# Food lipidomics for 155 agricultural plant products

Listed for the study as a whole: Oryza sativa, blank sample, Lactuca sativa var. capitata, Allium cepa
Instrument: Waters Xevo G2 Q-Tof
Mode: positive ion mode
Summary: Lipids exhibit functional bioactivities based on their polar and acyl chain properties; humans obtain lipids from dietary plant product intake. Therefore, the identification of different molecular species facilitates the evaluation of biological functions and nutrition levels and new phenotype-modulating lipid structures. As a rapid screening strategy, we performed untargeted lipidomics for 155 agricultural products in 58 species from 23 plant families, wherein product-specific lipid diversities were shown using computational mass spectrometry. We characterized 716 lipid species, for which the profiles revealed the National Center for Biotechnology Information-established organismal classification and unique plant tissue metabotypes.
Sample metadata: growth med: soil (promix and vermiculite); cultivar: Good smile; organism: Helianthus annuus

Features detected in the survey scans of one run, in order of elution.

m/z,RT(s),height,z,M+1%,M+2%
171.149,721,4.7e2,-,-,-
575.495,721,3.6e2,-,-,-
716.529,721,4.4e2,-,-,-
758.564,721,4.1e2,-,-,-
690.533,721,4.0e2,-,-,-
151.124,721,3.5e2,-,-,-
188.954,721,5.7e2,-,-,-
714.533,721,3.4e2,-,-,-
410.386,722,3.9e2,-,-,-
213.148,722,3.2e2,-,-,-
690.499,722,1.1e3,1,46,-
169.134,722,6.1e2,-,-,-
129.102,722,5.5e2,-,-,-
190.962,722,4.3e2,-,-,-
794.772,723,5.0e2,-,-,-
391.285,723,1.4e3,-,-,-
188.958,723,9.8e2,-,-,-
713.490,723,3.4e2,-,-,-
413.262,723,3.3e2,-,-,-
410.379,723,4.8e2,-,-,-
778.538,723,4.3e2,-,-,-
673.481,723,3.1e2,-,-,-
149.023,724,1.3e3,-,-,-
688.499,724,4.5e2,-,-,-
139.122,724,4.1e2,-,-,-
128.109,724,3.2e2,-,-,-
714.507,725,1.1e3,1,46,23
410.400,725,4.1e2,-,-,-
893.523,725,3.6e2,-,-,-
207.166,725,3.1e2,-,-,-
338.341,725,3.1e2,-,-,-
410.388,725,6.4e2,-,-,-
713.520,725,5.8e2,-,-,-
893.539,726,4.7e2,-,-,-
573.471,726,3.9e2,-,-,-
697.466,726,3.5e2,-,-,-
575.505,726,3.3e2,-,-,-
758.574,726,3.3e2,-,-,-
719.440,726,3.1e2,-,-,-
391.288,726,1.3e3,-,-,-
392.286,726,6.7e2,-,-,-
410.375,726,3.7e2,-,-,-
147.932,727,1.1e3,-,-,-
692.521,727,3.6e2,-,-,-
167.033,727,3.6e2,-,-,-
691.509,727,5.7e2,-,-,-
279.153,727,3.7e2,-,-,-
171.152,727,3.4e2,-,-,-
690.509,728,9.2e2,-,-,-
147.927,728,5.1e2,-,-,-
199.172,728,4.8e2,-,-,-
167.037,728,3.5e2,-,-,-
450.359,728,3.1e2,-,-,-
696.471,728,3.1e2,-,-,-
871.584,729,7.8e2,-,-,-
597.487,729,3.5e2,-,-,-
536.433,729,4.1e2,-,-,-
155.111,730,4.9e2,-,-,-
717.453,730,3.8e2,-,-,-
170.124,730,7.4e2,-,-,-
712.489,730,7.2e2,-,-,-
409.391,730,7.0e2,1,26,-
872.592,730,5.9e2,-,-,-
871.593,730,5.7e2,-,-,-
691.509,730,5.6e2,-,-,-
674.507,730,3.5e2,-,-,-
118.087,730,3.6e2,-,-,-
139.123,730,3.3e2,-,-,-
575.494,731,5.0e2,-,-,-
170.130,731,1.1e3,-,-,-
409.373,731,3.7e2,-,-,-
688.474,732,5.9e2,-,-,-
710.481,732,4.4e2,-,-,-
114.092,732,3.6e2,-,-,-
893.554,732,4.5e2,-,-,-
716.515,732,4.1e2,-,-,-
147.932,732,8.0e2,-,-,-
715.502,732,4.2e2,-,-,-
338.340,732,4.0e2,-,-,-
151.125,733,3.2e2,-,-,-
199.170,733,3.2e2,-,-,-
690.515,733,9.5e2,-,-,-
171.147,733,5.5e2,-,-,-
155.116,733,4.2e2,-,-,-
714.476,733,4.1e2,-,-,-
241.200,733,3.9e2,-,-,-
893.530,733,3.7e2,-,-,-
207.163,734,3.8e2,-,-,-
714.514,735,6.8e2,-,-,-
715.519,735,6.3e2,-,-,-
712.505,735,5.1e2,1,51,-
756.526,735,3.6e2,-,-,-
188.955,735,7.1e2,-,-,-
758.554,735,4.2e2,-,-,-
118.085,735,3.2e2,-,-,-
169.134,736,6.8e2,-,-,-
871.563,736,3.4e2,-,-,-
170.127,736,8.0e2,-,-,-
167.034,736,3.2e2,-,-,-
183.148,736,4.2e2,-,-,-
575.505,736,3.8e2,-,-,-
137.105,737,3.9e2,-,-,-
758.577,737,3.7e2,-,-,-
151.120,737,3.1e2,-,-,-
392.282,737,5.0e2,-,-,-
713.504,737,3.3e2,-,-,-
171.151,737,3.9e2,-,-,-
893.518,737,3.2e2,-,-,-
207.164,738,7.5e2,-,-,-
338.347,738,4.1e2,-,-,-
427.379,738,3.4e2,-,-,-
125.110,738,4.1e2,-,-,-
908.911,738,3.8e2,-,-,-
130.049,738,3.6e2,-,-,-
535.434,738,3.2e2,-,-,-
871.552,738,3.4e2,-,-,-
872.606,739,4.5e2,-,-,-
111.089,739,4.3e2,-,-,-
279.162,739,4.1e2,-,-,-
691.515,739,9.2e2,-,-,-
716.519,739,6.3e2,-,-,-
169.129,739,5.0e2,-,-,-
690.502,739,1.2e3,-,-,-
893.535,739,4.4e2,-,-,-
719.462,740,3.7e2,-,-,-
695.477,740,4.4e2,-,-,-
139.124,740,4.4e2,-,-,-
714.511,740,9.2e2,1,56,-
536.434,740,7.5e2,-,-,-
871.579,740,4.9e2,-,-,-
169.137,740,3.4e2,-,-,-
190.958,740,6.8e2,-,-,-
118.090,740,3.6e2,-,-,-
713.486,740,3.2e2,-,-,-
169.133,741,7.4e2,-,-,-
341.301,741,3.6e2,-,-,-
909.911,741,3.3e2,-,-,-
894.565,741,5.4e2,-,-,-
199.167,741,4.1e2,-,-,-
871.561,742,5.1e2,-,-,-
413.266,742,3.3e2,-,-,-
780.569,742,4.5e2,-,-,-
535.431,742,4.4e2,-,-,-
170.124,742,8.6e2,-,-,-
689.489,743,3.3e2,-,-,-
128.108,743,3.2e2,-,-,-
338.336,743,4.8e2,-,-,-
188.200,743,3.3e2,-,-,-
149.931,743,1.2e3,-,-,-
171.147,743,3.3e2,-,-,-
909.895,743,3.2e2,-,-,-
871.572,744,5.7e2,-,-,-
688.501,744,4.8e2,-,-,-
129.102,744,3.4e2,-,-,-
188.956,744,8.0e2,-,-,-
712.493,744,6.6e2,-,-,-
695.466,744,3.5e2,-,-,-
716.496,744,4.6e2,-,-,-
167.034,744,3.4e2,-,-,-
714.489,744,4.8e2,-,-,-
691.522,744,3.7e2,-,-,-
872.564,745,3.2e2,-,-,-
391.290,745,9.9e2,-,-,-
111.090,745,7.2e2,-,-,-
690.503,745,9.0e2,-,-,-
712.500,745,7.8e2,-,-,-
716.521,745,3.3e2,-,-,-
207.158,746,6.5e2,-,-,-
169.136,746,5.5e2,-,-,-
695.466,746,4.4e2,-,-,-
758.580,746,5.5e2,-,-,-
712.486,747,7.0e2,-,-,-
756.531,747,4.5e2,-,-,-
183.141,747,4.0e2,-,-,-
536.438,747,6.3e2,-,-,-
697.485,747,3.5e2,-,-,-
391.285,748,1.4e3,1,25,-
871.571,748,5.3e2,-,-,-
128.105,748,4.5e2,-,-,-
338.340,748,4.4e2,-,-,-
894.547,748,3.5e2,1,54,-
188.958,749,8.0e2,-,-,-
279.156,749,5.6e2,-,-,-
692.527,749,3.5e2,-,-,-
169.132,749,6.4e2,-,-,-
279.162,749,3.9e2,-,-,-
688.474,749,3.7e2,-,-,-
892.558,749,3.4e2,-,-,-
149.022,750,8.5e2,-,-,-
758.556,750,3.7e2,-,-,-
691.518,750,5.0e2,-,-,-
151.123,750,5.0e2,-,-,-
965.820,750,3.4e2,-,-,-
782.579,750,3.2e2,-,-,-
893.534,750,8.2e2,-,-,-
114.093,750,3.5e2,-,-,-
125.107,750,3.4e2,-,-,-
171.145,750,3.9e2,-,-,-
713.502,750,3.5e2,-,-,-
712.473,751,4.9e2,-,-,-
756.550,751,3.3e2,-,-,-
149.935,752,8.4e2,-,-,-
690.517,752,8.3e2,-,-,-
118.083,752,3.6e2,-,-,-
139.123,752,3.5e2,-,-,-
711.462,752,3.2e2,-,-,-
695.474,752,4.1e2,-,-,-
167.038,752,3.2e2,-,-,-
695.461,752,5.7e2,-,-,-
111.093,753,5.9e2,-,-,-
169.135,753,7.2e2,-,-,-
188.957,753,8.2e2,-,-,-
712.501,753,6.7e2,-,-,-
197.164,754,4.9e2,-,-,-
149.025,754,8.0e2,-,-,-
696.467,754,6.3e2,1,51,-
688.491,754,6.3e2,-,-,-
129.100,754,3.6e2,-,-,-
716.514,755,3.1e2,-,-,-
188.954,755,6.9e2,-,-,-
758.552,755,3.1e2,-,-,-
710.482,755,5.0e2,-,-,-
871.586,755,4.3e2,-,-,-
392.285,755,3.7e2,-,-,-
872.565,755,3.5e2,-,-,-
183.150,756,4.0e2,-,-,-
147.936,756,5.9e2,-,-,-
190.963,756,5.3e2,-,-,-
207.164,756,3.9e2,-,-,-
167.037,757,3.1e2,-,-,-
536.427,757,8.0e2,-,-,-
188.964,757,3.9e2,-,-,-
697.475,757,3.7e2,-,-,-
691.517,757,3.3e2,-,-,-
780.560,757,3.2e2,-,-,-
190.959,758,7.7e2,-,-,-
129.105,758,4.8e2,-,-,-
717.449,758,4.0e2,-,-,-
713.497,758,3.4e2,-,-,-
719.456,758,4.4e2,-,-,-
575.507,758,3.1e2,-,-,-
170.131,758,1.2e3,-,-,-
151.127,758,3.2e2,-,-,-
139.125,759,5.1e2,-,-,-
691.505,760,6.0e2,-,-,-
575.497,761,4.7e2,-,-,-
170.131,761,1.0e3,-,-,-
147.934,761,8.3e2,-,-,-
114.092,761,3.7e2,-,-,-
118.089,761,5.0e2,-,-,-
688.493,761,5.7e2,-,-,-
716.497,761,3.8e2,-,-,-
714.498,762,1.2e3,-,-,-
712.491,762,1.1e3,-,-,-
190.960,762,9.8e2,-,-,-
717.444,762,4.1e2,-,-,-
147.931,762,1.4e3,-,-,-
169.138,762,6.7e2,-,-,-
129.104,762,4.4e2,-,-,-
691.510,763,8.2e2,-,-,-
391.283,763,8.1e2,-,-,-
171.139,763,3.1e2,-,-,-
710.482,763,3.8e2,-,-,-
169.135,763,3.3e2,-,-,-
690.505,763,1.5e3,-,-,-
716.516,764,5.7e2,-,-,-
575.499,764,4.2e2,-,-,-
688.480,764,8.7e2,-,-,-
713.486,764,8.0e2,-,-,-
710.466,764,4.4e2,-,-,-
711.470,765,3.3e2,-,-,-
151.124,765,3.1e2,-,-,-
118.084,765,4.2e2,-,-,-
718.534,765,3.3e2,-,-,-
712.484,765,1.3e3,-,-,-
241.207,765,5.2e2,-,-,-
713.496,766,6.2e2,-,-,-
689.486,766,3.7e2,-,-,-
597.486,766,3.3e2,-,-,-
599.495,766,3.3e2,-,-,-
155.120,766,3.5e2,-,-,-
188.959,767,7.7e2,-,-,-
169.130,767,4.5e2,-,-,-
741.522,767,5.4e2,-,-,-
715.500,768,6.8e2,-,-,-
710.473,768,6.5e2,-,-,-
688.486,768,8.4e2,-,-,-
692.512,768,3.2e2,-,-,-
697.468,768,4.7e2,-,-,-
207.157,768,3.7e2,-,-,-
716.520,768,8.1e2,-,-,-
118.089,768,5.8e2,-,-,-
719.445,768,3.1e2,-,-,-
125.106,768,3.1e2,-,-,-
765.505,769,3.8e2,-,-,-
763.491,769,3.2e2,-,-,-
190.960,769,9.1e2,-,-,-
691.502,770,9.4e2,-,-,-
149.026,770,3.4e2,-,-,-
714.493,770,1.2e3,-,-,-
712.488,771,7.6e2,1,50,-
391.289,771,5.0e2,-,-,-
716.514,771,4.3e2,-,-,-
147.934,772,8.9e2,-,-,-
129.101,772,3.3e2,-,-,-
690.507,772,1.3e3,-,-,-
118.086,772,3.2e2,-,-,-
695.466,772,3.2e2,-,-,-
575.485,773,3.9e2,-,-,-
190.963,774,5.8e2,-,-,-
118.090,774,4.5e2,-,-,-
170.129,775,8.2e2,-,-,-
688.492,775,4.7e2,-,-,-
690.499,775,8.6e2,-,-,-
690.515,775,6.5e2,-,-,-
186.048,775,4.4e2,-,-,-
688.507,776,3.1e2,-,-,-
169.137,776,3.9e2,-,-,-
188.959,776,7.3e2,-,-,-
711.465,776,4.0e2,-,-,-
170.131,778,5.0e2,-,-,-
190.957,778,5.4e2,-,-,-
186.048,779,5.0e2,-,-,-
103.957,779,3.3e2,-,-,-
146.975,780,6.1e2,-,-,-
111.093,780,4.0e2,-,-,-
149.927,780,6.2e2,-,-,-
188.959,780,6.2e2,-,-,-
690.495,781,6.5e2,1,66,-
712.489,781,5.6e2,1,44,-
186.044,781,4.5e2,-,-,-
190.959,781,6.7e2,-,-,-
200.061,781,5.3e2,-,-,-
207.159,782,3.2e2,-,-,-
188.965,782,7.4e2,-,-,-
200.056,782,4.6e2,-,-,-
956.514,782,3.8e2,-,-,-
149.931,783,8.7e2,-,-,-
714.520,783,3.4e2,-,-,-
188.959,784,6.0e2,-,-,-
714.505,785,4.1e2,-,-,-
690.507,785,3.7e2,-,-,-
688.466,786,3.3e2,-,-,-
118.089,786,5.1e2,-,-,-
956.527,787,4.2e2,-,-,-
167.010,787,3.6e2,-,-,-
146.980,787,1.0e3,-,-,-
170.127,787,7.5e2,-,-,-
200.062,787,4.0e2,-,-,-
690.518,788,3.3e2,-,-,-
188.961,788,3.4e2,-,-,-
712.485,789,4.2e2,-,-,-
167.018,789,3.1e2,-,-,-
146.984,790,1.0e3,-,-,-
170.132,790,4.2e2,-,-,-
149.932,790,1.1e3,-,-,-
147.930,790,7.5e2,-,-,-
188.959,791,6.7e2,-,-,-
186.043,792,3.1e2,-,-,-
190.960,793,5.4e2,-,-,-
190.957,793,7.0e2,-,-,-
111.092,794,3.9e2,-,-,-
170.132,795,4.5e2,-,-,-
105.956,795,4.5e2,-,-,-
103.959,796,4.4e2,-,-,-
149.938,796,5.0e2,-,-,-
129.106,798,4.6e2,-,-,-
103.955,798,5.8e2,-,-,-
207.165,800,3.6e2,-,-,-
114.089,801,3.5e2,-,-,-
170.125,802,4.3e2,-,-,-
118.086,803,5.2e2,-,-,-
171.147,803,3.2e2,-,-,-
118.089,805,3.6e2,-,-,-
147.931,806,8.6e2,-,-,-
149.022,806,4.0e2,-,-,-
170.132,807,3.3e2,-,-,-
103.956,807,5.7e2,-,-,-
118.086,809,6.4e2,-,-,-
190.958,810,7.7e2,-,-,-
103.958,812,8.2e2,-,-,-
188.959,812,7.1e2,-,-,-
182.985,813,3.7e2,-,-,-
103.953,813,3.4e2,-,-,-
149.932,814,4.7e2,-,-,-
190.960,814,4.4e2,-,-,-
171.153,814,3.7e2,-,-,-
149.929,816,5.8e2,-,-,-
103.955,816,6.7e2,-,-,-
171.143,817,3.6e2,-,-,-
129.102,817,3.2e2,-,-,-
956.539,819,4.2e2,-,-,-
170.126,820,3.7e2,-,-,-
103.954,820,3.3e2,-,-,-
190.958,820,5.9e2,-,-,-
118.091,823,4.7e2,-,-,-
190.960,824,8.7e2,-,-,-
171.150,824,3.4e2,-,-,-
103.955,825,3.2e2,-,-,-
188.959,826,6.8e2,-,-,-
